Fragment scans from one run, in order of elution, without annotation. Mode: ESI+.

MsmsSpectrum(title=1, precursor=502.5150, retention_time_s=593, mzs=[99.076, 134.971, 137.132, 158.964, 176.050, 182.044, 223.214, 226.963, 237.065, 279.142, 301.177, 329.193, 345.100, 350.184, 367.206, 367.908, 390.258, 394.263, 411.270, 413.359, 418.278, 418.344, 441.326, 447.207, 459.450, 499.777, 500.276, 500.356], intensities=[84, 82, 69, 95, 70, 75, 100, 69, 90, 84, 85, 74, 72, 70, 87, 77, 67, 77, 67, 93, 69, 70, 84, 72, 69, 77, 67, 69])

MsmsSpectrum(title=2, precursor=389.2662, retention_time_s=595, mzs=[111.042, 121.044, 124.118, 149.024, 158.102, 184.897, 206.032, 207.136, 221.114, 232.018, 235.093, 263.080, 275.134, 277.176, 280.068, 287.145, 299.228, 303.221, 312.872, 317.140, 327.232, 331.168, 333.236, 343.228, 345.204, 345.230, 362.871, 387.245], intensities=[25, 32, 22, 43, 24, 33, 29, 27, 25, 25, 23, 28, 20, 18, 22, 21, 19, 21, 26, 23, 25, 19, 20, 21, 19, 20, 20, 100])

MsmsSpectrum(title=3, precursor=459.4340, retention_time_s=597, mzs=[118.999, 123.042, 137.097, 149.097, 163.080, 177.110, 184.080, 184.889, 191.069, 218.070, 223.053, 229.104, 273.146, 301.172, 319.191, 325.351, 337.160, 343.224, 393.279, 401.242, 418.401, 428.389, 442.296, 443.350, 456.234, 456.264, 457.298, 457.393], intensities=[69, 70, 60, 69, 61, 69, 81, 61, 61, 60, 60, 78, 72, 70, 72, 67, 60, 64, 61, 67, 63, 61, 66, 82, 100, 67, 82, 93])

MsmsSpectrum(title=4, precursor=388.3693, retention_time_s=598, mzs=[94.025, 109.100, 112.077, 137.074, 149.018, 149.054, 177.159, 184.886, 195.058, 203.180, 217.114, 220.096, 227.022, 229.084, 247.134, 248.017, 277.102, 277.140, 303.232, 318.207, 319.150, 323.177, 329.209, 331.190, 335.176, 341.201, 385.075, 386.182], intensities=[55, 83, 77, 69, 100, 52, 66, 53, 52, 62, 53, 66, 58, 62, 78, 58, 58, 80, 69, 56, 53, 55, 53, 66, 53, 77, 64, 56])

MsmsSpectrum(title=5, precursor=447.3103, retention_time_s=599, mzs=[107.964, 121.125, 123.041, 127.071, 137.135, 153.129, 175.950, 201.131, 232.143, 235.207, 277.112, 278.226, 290.208, 295.104, 319.189, 331.288, 333.146, 334.284, 359.294, 379.162, 389.303, 399.237, 436.016, 445.195, 445.250, 445.294, 445.328, 445.368], intensities=[36, 31, 66, 31, 29, 31, 34, 36, 34, 31, 31, 30, 37, 31, 43, 33, 41, 34, 34, 43, 35, 69, 34, 31, 74, 44, 100, 79])

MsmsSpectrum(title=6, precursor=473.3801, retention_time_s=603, mzs=[139.110, 140.902, 147.044, 149.100, 165.162, 180.146, 235.134, 238.110, 247.159, 263.168, 278.074, 289.114, 313.193, 335.340, 338.219, 374.259, 385.220, 387.250, 391.346, 399.276, 413.343, 415.285, 416.102, 441.328, 470.857, 471.224, 471.342, 471.415], intensities=[41, 41, 78, 43, 43, 45, 38, 40, 39, 51, 37, 42, 43, 42, 37, 53, 40, 42, 38, 40, 43, 100, 47, 75, 42, 42, 58, 76])

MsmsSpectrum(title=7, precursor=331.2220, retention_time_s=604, mzs=[119.086, 121.110, 168.042, 173.092, 191.073, 199.034, 203.180, 221.088, 240.267, 271.132, 276.129, 276.162, 289.084, 315.237, 329.075, 329.201], intensities=[55, 40, 55, 17, 47, 50, 18, 54, 74, 53, 26, 50, 50, 45, 38, 100])

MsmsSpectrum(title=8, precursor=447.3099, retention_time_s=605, mzs=[114.100, 123.041, 123.079, 135.064, 137.130, 149.023, 219.097, 224.095, 270.987, 275.127, 280.138, 291.110, 331.255, 332.169, 345.191, 345.226, 345.282, 359.185, 375.220, 377.217, 389.186, 389.266, 389.300, 390.310, 399.215, 445.238, 445.279, 445.364], intensities=[30, 18, 19, 21, 24, 18, 19, 23, 22, 26, 19, 18, 21, 23, 19, 19, 21, 19, 19, 21, 32, 19, 29, 24, 19, 18, 40, 100])

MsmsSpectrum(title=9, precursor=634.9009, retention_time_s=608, mzs=[151.143, 155.138, 158.963, 209.118, 226.950, 227.953, 228.961, 279.107, 280.129, 309.167, 333.248, 350.294, 351.894, 365.398, 368.338, 393.273, 426.334, 434.324, 472.405, 521.309, 569.288, 571.487, 574.474, 631.516, 631.581, 632.489, 632.526, 632.573], intensities=[9, 9, 38, 11, 100, 23, 9, 9, 10, 10, 9, 10, 9, 10, 10, 9, 9, 9, 9, 14, 16, 10, 9, 14, 15, 14, 12, 10])

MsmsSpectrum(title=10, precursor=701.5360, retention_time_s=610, mzs=[123.045, 145.021, 158.964, 182.042, 208.140, 223.102, 226.951, 235.130, 237.140, 277.178, 335.234, 362.926, 364.932, 368.306, 430.906, 461.766, 480.554, 487.415, 494.553, 529.451, 545.376, 613.533, 645.460, 699.413, 699.477, 699.554, 699.620, 699.984], intensities=[9, 11, 10, 11, 9, 13, 100, 12, 10, 9, 12, 19, 10, 9, 9, 10, 14, 14, 26, 10, 11, 10, 15, 15, 27, 18, 15, 12])

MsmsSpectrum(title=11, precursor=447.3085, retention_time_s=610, mzs=[158.962, 165.049, 165.080, 167.070, 235.129, 237.124, 247.024, 260.135, 263.084, 279.117, 289.107, 294.151, 303.162, 305.169, 307.157, 331.146, 333.207, 333.280, 360.283, 385.313, 387.251, 399.234, 399.319, 424.740, 445.275, 445.323, 445.359, 445.397], intensities=[51, 27, 25, 30, 24, 27, 26, 31, 29, 26, 23, 25, 25, 25, 24, 26, 27, 24, 26, 26, 25, 27, 33, 28, 99, 94, 100, 25])

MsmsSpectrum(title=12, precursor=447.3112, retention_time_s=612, mzs=[107.968, 143.052, 147.123, 198.088, 203.094, 238.146, 250.096, 251.199, 260.093, 273.170, 277.133, 283.259, 289.251, 293.165, 304.689, 317.147, 355.156, 363.176, 377.222, 389.318, 390.176, 431.362, 444.678, 445.211, 445.238, 445.284, 445.331, 445.362], intensities=[59, 36, 30, 28, 29, 32, 30, 35, 29, 33, 34, 32, 34, 46, 41, 32, 30, 28, 29, 41, 30, 32, 30, 32, 75, 72, 43, 100])

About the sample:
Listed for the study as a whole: Acropora, Porites
Mass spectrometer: maXis
Preparation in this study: Tissue discs extracted in 70% methanol/30% water; Bruker maXis qTOF, water-acetonitrile gradient with 0.1% formic acid, 0.5 ml/min, positive mode data-dependent MS/MS.
Study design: Coral holobionts on remote reef islands were sampled along transects across the interface with competing algae or other corals. Samples A to E run from coral, through the interaction zone, into the competitor. The study tests how self versus non-self interactions change the coral metabolome.
Extract: 70% methanol
Material: coral or algae tissue disc
Transect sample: D
Method: maXis qTOF positive mode
Setting: Starbuck island
Study: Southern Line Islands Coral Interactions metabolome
